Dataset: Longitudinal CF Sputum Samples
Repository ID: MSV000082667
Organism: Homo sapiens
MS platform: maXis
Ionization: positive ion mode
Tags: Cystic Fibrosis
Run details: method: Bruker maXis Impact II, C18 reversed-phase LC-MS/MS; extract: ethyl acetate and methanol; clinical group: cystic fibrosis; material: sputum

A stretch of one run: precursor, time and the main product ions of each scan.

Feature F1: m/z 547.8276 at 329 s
strong (>30%): 86.0918 173.1268 229.1543
medium (5-30%): 70.0609 155.0791 201.1226 230.1570 241.1924 269.1850 286.1356

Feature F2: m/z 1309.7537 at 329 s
strong (>30%): 739.4348 740.4355
medium (5-30%): 442.2668 472.2583 571.3286 572.3282 741.4398 868.4987 869.4927 1309.7546

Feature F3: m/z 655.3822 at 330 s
strong (>30%): 212.1023 246.0917 359.1752
medium (5-30%): 86.0922 104.0482 201.0680 228.1338 280.1651 325.1890 360.1821

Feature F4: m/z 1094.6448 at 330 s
strong (>30%): 229.1542 496.3192 866.5012 1094.6479
medium (5-30%): 230.1590 439.2939 656.3658 753.4108 848.4802 867.5032

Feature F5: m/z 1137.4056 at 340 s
strong (>30%): 138.0521 168.0640 187.1432 204.0853 274.0921 292.1021 366.1410
medium (5-30%): 126.0520 186.0735 275.0930

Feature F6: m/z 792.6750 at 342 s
strong (>30%): 86.0914 129.0987 136.0728 670.3719 670.8734
medium (5-30%): 120.0612 120.0775 253.1666 498.3073 751.9020

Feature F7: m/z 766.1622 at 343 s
strong (>30%): 86.0924 120.0791 129.0997 136.0723 253.1687 498.3007 670.3714 670.8719 671.3716
medium (5-30%): 505.7886

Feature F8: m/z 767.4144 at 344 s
strong (>30%): 84.0760 86.0918 120.0774 129.0993 136.0725 670.3724 670.8704
medium (5-30%): 498.3037 671.3732 751.8986

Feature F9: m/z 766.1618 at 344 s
strong (>30%): 86.0915 120.0772 129.0991 136.0720 670.3691 670.8705
medium (5-30%): 84.0757 253.1682 498.3031 505.7955

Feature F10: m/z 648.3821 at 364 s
strong (>30%): 86.0920 229.1532
medium (5-30%): 70.0602 202.0818 230.1550 284.1959 287.1706 315.1643 357.1739 485.2711

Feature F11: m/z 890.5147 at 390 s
strong (>30%): 229.1545
medium (5-30%): 70.0605 86.0920 202.0817 230.1592 259.1031 327.1683 344.1962 372.1863 485.2730

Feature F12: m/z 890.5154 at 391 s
strong (>30%): 229.1537
medium (5-30%): 70.0595 86.0914 202.0824 230.1585 259.1045 344.1933 357.1796 372.1909 485.2747

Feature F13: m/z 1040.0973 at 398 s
strong (>30%): 229.1544
medium (5-30%): 70.0603 86.0918 158.0900 230.1564 299.1736 357.1772 640.3627
weak (<5%): 215.1387 243.1350

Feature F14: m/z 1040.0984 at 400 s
strong (>30%): 229.1532
medium (5-30%): 86.0929 186.0849 230.1585 243.1376 244.0918 299.1737 357.1812 386.2018
weak (<5%): 158.0865

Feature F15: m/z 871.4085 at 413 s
strong (>30%): 437.1940 453.1667
medium (5-30%): 123.0370 137.0564 211.0911 282.2800 438.1977 454.1701 455.1717 455.2184

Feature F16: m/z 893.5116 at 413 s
strong (>30%): 86.0920 229.1543
medium (5-30%): 70.0597 143.1153 171.1115 230.1573 243.1346 315.1666 357.1777 640.3661

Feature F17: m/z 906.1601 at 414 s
strong (>30%): 86.0927 143.1157 171.1119 229.1538
medium (5-30%): 197.1286 216.0975 230.1560 242.1505 287.1366 358.2077

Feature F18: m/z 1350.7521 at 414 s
strong (>30%): 229.1546
medium (5-30%): 230.1532 342.2393 357.1743 640.3715 898.4883 899.5075 1236.6697 1237.1761 1350.7581

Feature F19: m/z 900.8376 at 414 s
strong (>30%): 86.0915 229.1547
medium (5-30%): 143.1166 171.1112 230.1568 242.1527 284.1966 342.2384 357.1773 386.2060

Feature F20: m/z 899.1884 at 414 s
strong (>30%): 86.0914 229.1538
medium (5-30%): 70.0586 143.1159 171.1122 230.1592 240.1352 242.1509 284.1960 357.1794

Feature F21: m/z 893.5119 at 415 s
strong (>30%): 86.0919 229.1543
medium (5-30%): 70.0598 143.1160 171.1118 230.1585 243.1335 284.1978 357.1769 386.2035

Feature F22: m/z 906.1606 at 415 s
strong (>30%): 143.1154 171.1109 229.1534
medium (5-30%): 86.0916 216.0997 230.1581 242.1481 358.2109 368.1935 453.2930

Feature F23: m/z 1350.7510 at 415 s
strong (>30%): 229.1540
medium (5-30%): 230.1577 342.2441 456.2829 470.2640 585.3242 600.3325 785.4109 1236.6746 1350.7473

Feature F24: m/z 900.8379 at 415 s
strong (>30%): 229.1548
medium (5-30%): 70.0611 86.0910 143.1157 171.1130 216.0975 230.1570 242.1479 357.1796
weak (<5%): 299.1738

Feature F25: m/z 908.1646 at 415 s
strong (>30%): 143.1154 171.1123 229.1539
medium (5-30%): 86.0927 87.0515 230.1557 242.1481 255.1164 342.2407 386.2068

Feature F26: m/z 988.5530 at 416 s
strong (>30%): 229.1534
medium (5-30%): 86.0918 185.0896 230.1575 485.2719 535.7824 536.2715 640.3671 671.3393 721.3681

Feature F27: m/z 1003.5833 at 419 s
strong (>30%): 86.0921 199.1077 227.1033 340.1887 395.2342 457.2668
medium (5-30%): 129.1001 231.1697 458.2676 597.2944

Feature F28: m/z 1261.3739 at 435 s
strong (>30%): 229.1539 609.3346
medium (5-30%): 214.1180 328.1618 357.1781 496.2527 592.3080 610.3431 640.3668 868.4945

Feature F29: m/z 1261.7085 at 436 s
strong (>30%): 229.1553 609.3370
medium (5-30%): 214.1177 230.1572 328.1626 342.2373 470.2646 496.2506 610.3412 640.3687

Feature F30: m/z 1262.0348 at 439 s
strong (>30%): 229.1535 497.2345 610.3179
medium (5-30%): 230.1593 282.1804 329.1479 498.2424 593.2895 611.3243 640.3677
